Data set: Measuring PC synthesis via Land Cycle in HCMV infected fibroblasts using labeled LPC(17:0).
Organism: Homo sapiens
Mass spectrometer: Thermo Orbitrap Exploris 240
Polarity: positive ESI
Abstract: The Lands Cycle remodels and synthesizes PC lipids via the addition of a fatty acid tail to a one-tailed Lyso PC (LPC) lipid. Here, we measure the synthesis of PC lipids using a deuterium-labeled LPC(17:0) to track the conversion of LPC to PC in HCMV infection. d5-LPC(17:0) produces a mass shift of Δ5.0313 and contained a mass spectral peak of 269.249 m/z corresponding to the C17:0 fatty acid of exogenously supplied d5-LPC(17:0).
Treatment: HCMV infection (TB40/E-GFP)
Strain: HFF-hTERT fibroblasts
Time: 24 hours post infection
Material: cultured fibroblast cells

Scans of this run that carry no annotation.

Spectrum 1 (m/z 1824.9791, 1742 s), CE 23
```
156.4284;0.763
161.0343;0.724
213.8589;0.739
221.6156;0.785
262.6715;0.788
278.5208;0.891
378.4991;0.782
887.5590;0.884
995.0766;0.888
1319.0602;0.960
1433.8314;1.000
1762.8457;0.960
```

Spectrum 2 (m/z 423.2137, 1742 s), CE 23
```
58.0572;0.844
58.0589;0.924
157.9239;1.000
324.2588;0.899
341.0874;0.931
```

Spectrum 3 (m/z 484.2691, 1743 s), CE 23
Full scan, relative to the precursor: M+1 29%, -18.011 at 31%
```
51.7151;0.886
52.8900;0.886
61.1523;0.896
85.1499;0.849
93.8410;0.824
127.7896;0.825
156.6403;1.000
230.9697;0.797
240.8154;0.832
388.4734;0.855
```

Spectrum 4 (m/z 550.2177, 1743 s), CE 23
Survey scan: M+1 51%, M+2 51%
```
82.2568;1.000
83.4992;0.842
86.9570;0.744
88.2661;0.714
98.0754;0.702
98.2564;0.735
111.4064;0.786
382.1525;0.783
```

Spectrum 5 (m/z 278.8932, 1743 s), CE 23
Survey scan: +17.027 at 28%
```
66.0800;1.000
81.9046;0.875
238.2252;0.873
251.7222;0.959
```

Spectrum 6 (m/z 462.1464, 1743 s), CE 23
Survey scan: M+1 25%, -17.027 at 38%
```
52.0952;0.678
53.4862;0.644
63.7556;0.696
64.5408;0.702
65.5102;0.742
65.9863;0.615
69.9512;0.653
71.4283;0.638
72.1899;0.701
78.3167;0.657
87.3796;0.623
118.6682;0.682
131.8272;0.752
164.6399;0.756
165.4127;0.759
217.6668;0.705
277.4847;0.729
300.6660;0.749
363.4870;1.000
```

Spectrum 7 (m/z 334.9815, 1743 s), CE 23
```
64.9887;0.362
69.9695;0.384
153.9261;0.393
205.0233;1.000
```

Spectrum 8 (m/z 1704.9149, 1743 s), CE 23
```
305.3777;0.895
310.8818;0.775
311.4593;1.000
502.9386;0.869
670.0372;0.836
713.0028;0.830
907.7979;0.922
```

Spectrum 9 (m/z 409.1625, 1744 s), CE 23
```
57.0570;0.228
60.1004;0.232
68.2181;0.247
86.2693;0.210
86.8500;0.225
89.8326;0.241
103.3378;0.233
150.7814;0.214
242.9564;0.260
320.5739;0.222
354.5027;0.239
409.1623;1.000
```

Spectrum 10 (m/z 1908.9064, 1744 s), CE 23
```
164.4175;0.770
167.0694;0.852
962.8797;0.842
1541.8711;0.992
1862.3116;1.000
```

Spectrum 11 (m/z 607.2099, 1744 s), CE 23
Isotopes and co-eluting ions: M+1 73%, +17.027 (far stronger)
```
87.9538;0.876
391.7312;0.925
432.9878;1.000
535.2404;0.989
```

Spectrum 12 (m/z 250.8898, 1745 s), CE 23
```
54.0148;0.379
135.0806;1.000
```

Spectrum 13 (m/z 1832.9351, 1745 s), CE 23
```
160.9509;0.561
187.6159;0.636
202.0890;1.000
234.1018;0.642
240.8893;0.552
369.7561;0.630
454.9368;0.635
578.5016;0.647
954.6321;0.586
```

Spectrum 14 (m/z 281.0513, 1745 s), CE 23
```
87.9989;0.370
91.0471;0.444
178.0314;0.355
187.9498;0.431
256.8656;0.365
281.0522;1.000
```

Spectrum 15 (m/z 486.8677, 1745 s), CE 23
```
54.9895;0.806
55.1500;0.867
80.3087;0.955
96.6205;1.000
96.8677;0.987
121.0640;0.854
127.2680;0.827
```

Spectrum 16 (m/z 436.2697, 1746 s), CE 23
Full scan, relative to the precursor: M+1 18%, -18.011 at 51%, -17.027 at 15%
```
60.0216;0.538
92.9538;0.550
136.8524;0.568
178.1216;0.484
202.0890;1.000
```

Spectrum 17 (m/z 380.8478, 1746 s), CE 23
```
102.1368;0.366
165.8483;0.342
213.8774;0.405
234.2388;0.383
312.8604;1.000
320.0652;0.419
358.2312;0.377
```

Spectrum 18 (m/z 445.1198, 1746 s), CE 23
```
102.9467;0.791
116.1270;0.770
196.0984;1.000
359.0294;0.907
```

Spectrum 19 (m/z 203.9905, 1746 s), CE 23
```
63.0765;0.114
64.0481;0.108
203.9906;1.000
```

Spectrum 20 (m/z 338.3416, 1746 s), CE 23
```
62.8870;0.306
254.9554;0.317
299.6853;0.325
338.3415;1.000
```

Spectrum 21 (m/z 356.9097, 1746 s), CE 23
```
65.3735;0.648
66.6261;0.721
113.4616;0.660
175.7166;0.684
244.3836;0.657
287.0086;1.000
```

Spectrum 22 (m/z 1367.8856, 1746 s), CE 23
```
144.1778;0.792
202.0657;1.000
254.1648;0.815
425.9114;0.905
437.4712;0.894
481.3385;0.831
567.4796;0.922
638.7925;0.736
```

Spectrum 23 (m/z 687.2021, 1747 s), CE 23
```
90.0438;0.205
200.8772;0.226
202.0656;0.354
239.0944;0.247
255.9435;0.212
271.9254;0.201
357.0692;0.279
358.0719;0.252
359.0288;0.239
362.0272;0.302
387.8596;0.228
430.0916;0.452
431.0835;1.000
432.0872;0.707
```

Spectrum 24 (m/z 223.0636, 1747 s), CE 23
```
103.9272;0.210
104.0611;0.232
118.1607;0.213
163.0061;0.209
196.0237;0.188
197.8317;0.193
207.2392;0.203
223.0637;1.000
```

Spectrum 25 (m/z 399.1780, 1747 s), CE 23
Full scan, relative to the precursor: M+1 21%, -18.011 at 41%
```
69.0340;0.026
255.9678;0.028
328.2261;0.027
333.6659;0.027
383.2311;0.026
399.1776;1.000
```

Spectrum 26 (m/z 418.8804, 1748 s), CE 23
```
58.9991;0.807
77.9627;0.903
84.0284;0.819
96.0902;0.988
125.0930;1.000
135.0284;0.929
177.2009;0.956
314.8643;0.965
```

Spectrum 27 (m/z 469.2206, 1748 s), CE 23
```
59.5015;0.384
63.6638;0.457
69.1641;0.395
75.3336;0.460
92.7900;0.384
175.6817;0.528
369.3214;0.411
408.8028;0.427
469.2188;1.000
```

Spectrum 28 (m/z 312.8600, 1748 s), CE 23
```
82.0053;0.212
144.1022;0.160
182.9025;1.000
299.0619;0.236
312.8596;0.399
```

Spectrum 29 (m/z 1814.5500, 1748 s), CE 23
```
170.0023;0.800
194.6814;0.684
223.1895;0.784
347.4957;0.897
490.6935;0.747
525.8710;0.746
1520.2668;1.000
1728.6849;0.857
```

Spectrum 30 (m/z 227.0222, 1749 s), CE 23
```
53.9042;0.852
69.9983;0.813
108.0792;0.823
119.8369;1.000
```
